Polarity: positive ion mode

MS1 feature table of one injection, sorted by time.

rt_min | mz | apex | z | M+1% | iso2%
12.47 | 507.284 | 2.4e1 | - | - | -
12.47 | 117.968 | 9.1e0 | - | - | -
12.49 | 600.485 | 1.2e1 | - | - | -
12.50 | 112.519 | 2.6e1 | - | - | -
12.50 | 561.402 | 1.5e1 | - | - | -
12.51 | 143.962 | 5.0e1 | - | - | -
12.51 | 480.315 | 4.2e1 | - | - | -
12.51 | 243.888 | 2.5e1 | - | - | -
12.52 | 433.228 | 1.4e1 | - | - | -
12.52 | 137.967 | 1.2e1 | - | - | -
12.52 | 158.966 | 3.6e1 | - | - | -
12.52 | 679.423 | 1.7e1 | - | - | -
12.53 | 258.887 | 9.9e0 | - | - | -
12.55 | 600.470 | 1.1e1 | - | - | -
12.56 | 102.095 | 9.1e0 | - | - | -
12.57 | 512.417 | 3.7e1 | - | - | -
12.57 | 313.911 | 1.4e1 | - | - | -
12.57 | 144.979 | 1.0e1 | - | - | -
12.58 | 149.028 | 4.3e1 | - | - | -
12.58 | 279.172 | 1.7e1 | - | - | -
12.58 | 679.438 | 1.6e1 | - | - | -
12.58 | 526.441 | 1.3e1 | - | - | -
12.59 | 125.968 | 1.1e1 | - | - | -
12.60 | 512.428 | 5.0e1 | - | - | -
12.60 | 149.026 | 5.0e1 | - | - | -
12.60 | 451.374 | 2.4e1 | - | - | -
12.60 | 108.963 | 9.1e0 | - | - | -
12.61 | 128.954 | 1.5e1 | - | - | -
12.63 | 111.522 | 3.9e1 | - | - | -
12.63 | 517.380 | 2.0e1 | - | - | -
12.64 | 512.419 | 4.5e1 | - | - | -
12.64 | 556.449 | 1.8e1 | - | - | -
12.64 | 284.915 | 1.4e1 | - | - | -
12.64 | 101.510 | 1.3e1 | - | - | -
12.64 | 137.971 | 1.3e1 | - | - | -
12.66 | 340.359 | 2.2e1 | - | - | -
12.66 | 496.426 | 1.7e1 | - | - | -
12.66 | 128.957 | 1.5e1 | - | - | -
12.67 | 468.398 | 5.7e1 | - | - | -
12.67 | 125.971 | 1.9e1 | - | - | -
12.67 | 144.986 | 9.7e0 | - | - | -
12.68 | 143.964 | 4.4e1 | - | - | -
12.68 | 241.892 | 3.2e1 | - | - | -
12.69 | 112.520 | 2.5e1 | - | - | -
12.69 | 111.984 | 9.3e0 | - | - | -
12.70 | 473.355 | 4.9e1 | - | - | -
12.70 | 154.971 | 2.0e1 | - | - | -
12.70 | 452.391 | 1.8e1 | - | - | -
12.70 | 205.199 | 1.7e1 | - | - | -
12.70 | 101.073 | 1.2e1 | - | - | -
12.70 | 117.964 | 9.1e0 | - | - | -
12.70 | 185.996 | 9.1e0 | - | - | -
12.71 | 451.369 | 2.5e1 | - | - | -
12.71 | 474.350 | 1.4e1 | - | - | -
12.72 | 517.373 | 1.7e1 | 1 | 41 | -
12.74 | 407.350 | 2.5e1 | - | - | -
12.74 | 524.311 | 1.0e1 | - | - | -
12.75 | 385.302 | 2.2e1 | - | - | -
12.75 | 145.960 | 2.1e1 | - | - | -
12.78 | 182.976 | 4.3e1 | - | - | -
12.78 | 473.346 | 3.3e1 | - | - | -
12.78 | 424.372 | 3.2e1 | - | - | -
12.78 | 408.360 | 2.6e1 | - | - | -
12.78 | 149.027 | 1.1e1 | - | - | -
12.78 | 112.965 | 1.0e1 | - | - | -
12.79 | 407.346 | 3.7e1 | - | - | -
12.79 | 128.958 | 1.5e1 | - | - | -
12.79 | 108.968 | 9.4e0 | - | - | -
12.79 | 158.966 | 3.3e1 | - | - | -
12.79 | 340.359 | 2.5e1 | - | - | -
12.80 | 183.972 | 9.1e0 | - | - | -
12.82 | 184.991 | 5.2e1 | - | - | -
12.83 | 117.962 | 1.2e1 | - | - | -
12.84 | 340.367 | 2.5e1 | - | - | -
12.84 | 125.968 | 1.2e1 | - | - | -
12.85 | 243.895 | 2.8e1 | - | - | -
12.85 | 165.991 | 2.0e1 | - | - | -
12.85 | 144.983 | 1.6e1 | - | - | -
12.85 | 363.316 | 4.5e1 | - | - | -
12.85 | 140.996 | 3.4e1 | - | - | -
12.85 | 438.385 | 2.1e1 | - | - | -
12.86 | 241.892 | 3.3e1 | - | - | -
12.88 | 186.973 | 2.9e1 | - | - | -
12.88 | 340.359 | 2.1e1 | - | - | -
12.88 | 341.369 | 9.1e0 | - | - | -
12.89 | 110.020 | 4.3e1 | - | - | -
12.90 | 335.263 | 2.4e1 | - | - | -
12.90 | 408.382 | 2.2e1 | - | - | -
12.90 | 101.510 | 1.5e1 | - | - | -
12.91 | 140.996 | 2.6e1 | - | - | -
12.91 | 114.016 | 9.1e0 | - | - | -
12.92 | 468.407 | 2.2e1 | - | - | -
12.93 | 145.958 | 2.0e1 | - | - | -
12.93 | 110.524 | 1.0e1 | - | - | -
12.94 | 223.993 | 1.9e1 | - | - | -
12.95 | 143.961 | 4.5e1 | - | - | -
12.95 | 385.298 | 3.2e1 | - | - | -
12.95 | 243.888 | 2.9e1 | - | - | -
12.95 | 158.966 | 2.8e1 | - | - | -
12.95 | 471.248 | 1.2e1 | - | - | -
12.96 | 473.364 | 1.4e1 | - | - | -
12.96 | 159.972 | 1.3e1 | - | - | -
12.97 | 115.968 | 3.3e1 | - | - | -
12.97 | 489.272 | 1.8e1 | - | - | -
12.99 | 143.965 | 5.0e1 | - | - | -
12.99 | 766.533 | 1.1e1 | - | - | -
13.00 | 182.965 | 3.3e1 | - | - | -
13.00 | 128.958 | 1.6e1 | - | - | -
13.00 | 492.284 | 1.4e1 | - | - | -
13.00 | 545.394 | 1.2e1 | - | - | -
13.00 | 336.265 | 1.2e1 | - | - | -
13.00 | 679.445 | 9.1e0 | - | - | -
13.01 | 339.295 | 1.8e1 | - | - | -
13.01 | 137.967 | 1.1e1 | - | - | -
13.01 | 565.215 | 5.1e1 | - | - | -
13.01 | 532.427 | 1.7e1 | - | - | -
13.02 | 154.974 | 1.9e1 | - | - | -
13.02 | 263.235 | 1.8e1 | - | - | -
13.03 | 186.983 | 3.2e1 | - | - | -
13.03 | 562.213 | 2.5e1 | - | - | -
13.03 | 465.233 | 2.0e1 | - | - | -
13.03 | 363.316 | 1.3e1 | - | - | -
13.03 | 114.072 | 1.0e1 | - | - | -
13.03 | 537.240 | 9.1e0 | - | - | -
13.04 | 491.280 | 6.1e1 | - | - | -
13.04 | 113.967 | 4.2e1 | - | - | -
13.06 | 604.210 | 1.9e1 | - | - | -
13.06 | 241.892 | 2.9e1 | - | - | -
13.06 | 117.963 | 1.5e1 | - | - | -
13.08 | 112.519 | 2.9e1 | - | - | -
13.08 | 570.458 | 2.6e1 | - | - | -
13.08 | 634.461 | 1.9e1 | - | - | -
13.08 | 341.275 | 1.6e1 | - | - | -
13.08 | 114.016 | 1.2e1 | - | - | -
13.09 | 101.075 | 1.8e1 | - | - | -
13.09 | 128.955 | 1.1e1 | - | - | -
13.10 | 223.995 | 2.0e1 | - | - | -
13.10 | 575.434 | 1.3e1 | - | - | -
13.10 | 465.718 | 9.1e0 | - | - | -
13.11 | 465.234 | 1.5e1 | - | - | -
13.12 | 151.975 | 1.0e1 | - | - | -
13.12 | 182.972 | 3.6e1 | - | - | -
13.12 | 590.435 | 2.0e1 | - | - | -
13.13 | 241.889 | 2.8e1 | - | - | -
13.13 | 125.970 | 1.3e1 | - | - | -
13.14 | 113.018 | 3.2e1 | - | - | -
13.14 | 114.075 | 1.2e1 | - | - | -
13.15 | 142.998 | 1.3e1 | - | - | -
13.18 | 101.072 | 1.7e1 | - | - | -
13.19 | 128.955 | 1.2e1 | - | - | -
13.20 | 182.974 | 4.3e1 | - | - | -
13.20 | 101.506 | 1.2e1 | - | - | -
13.22 | 158.967 | 3.3e1 | - | - | -
13.22 | 138.986 | 1.4e1 | - | - | -
13.23 | 184.992 | 5.6e1 | - | - | -
13.23 | 223.991 | 2.1e1 | - | - | -
13.23 | 245.880 | 1.7e1 | - | - | -
13.25 | 141.961 | 5.1e1 | - | - | -
13.26 | 338.288 | 5.3e1 | 1 | 35 | -
13.26 | 241.889 | 3.3e1 | - | - | -
13.27 | 491.179 | 4.5e1 | - | - | -
13.27 | 245.889 | 1.5e1 | - | - | -
13.28 | 488.185 | 2.0e1 | - | - | -
13.29 | 184.988 | 4.5e1 | - | - | -
13.29 | 591.106 | 1.3e1 | - | - | -
13.30 | 112.517 | 2.4e1 | - | - | -
13.31 | 263.252 | 3.9e1 | - | - | -
13.31 | 264.246 | 9.1e0 | - | - | -
13.32 | 115.967 | 3.1e1 | - | - | -
13.33 | 335.260 | 1.0e1 | - | - | -
13.33 | 465.383 | 1.0e1 | - | - | -
13.34 | 487.356 | 2.2e1 | - | - | -
13.34 | 137.968 | 1.4e1 | - | - | -
13.34 | 156.996 | 1.2e1 | - | - | -
13.34 | 111.522 | 5.1e1 | - | - | -
13.34 | 158.964 | 1.9e1 | - | - | -
13.34 | 128.954 | 1.5e1 | - | - | -
13.35 | 141.962 | 6.2e1 | - | - | -
13.36 | 112.521 | 2.8e1 | - | - | -
13.37 | 101.073 | 1.8e1 | - | - | -
13.37 | 108.517 | 9.1e0 | - | - | -
13.38 | 143.963 | 5.3e1 | - | - | -
13.38 | 184.992 | 4.7e1 | - | - | -
13.39 | 284.908 | 1.4e1 | - | - | -
13.39 | 140.995 | 3.6e1 | - | - | -
13.39 | 101.509 | 1.3e1 | - | - | -
13.40 | 142.993 | 1.9e1 | - | - | -
13.40 | 100.960 | 1.4e1 | - | - | -
13.40 | 114.019 | 9.6e0 | - | - | -
13.41 | 418.245 | 1.8e1 | - | - | -
13.42 | 223.997 | 2.1e1 | - | - | -
13.42 | 526.436 | 1.6e1 | - | - | -
13.42 | 185.989 | 1.1e1 | - | - | -
13.42 | 201.015 | 1.0e1 | - | - | -
13.42 | 101.010 | 1.0e1 | - | - | -
13.43 | 178.990 | 1.0e1 | - | - | -
13.44 | 125.968 | 1.4e1 | - | - | -
13.44 | 526.443 | 1.0e1 | - | - | -
13.45 | 243.887 | 4.0e1 | - | - | -
13.45 | 145.959 | 2.3e1 | - | - | -
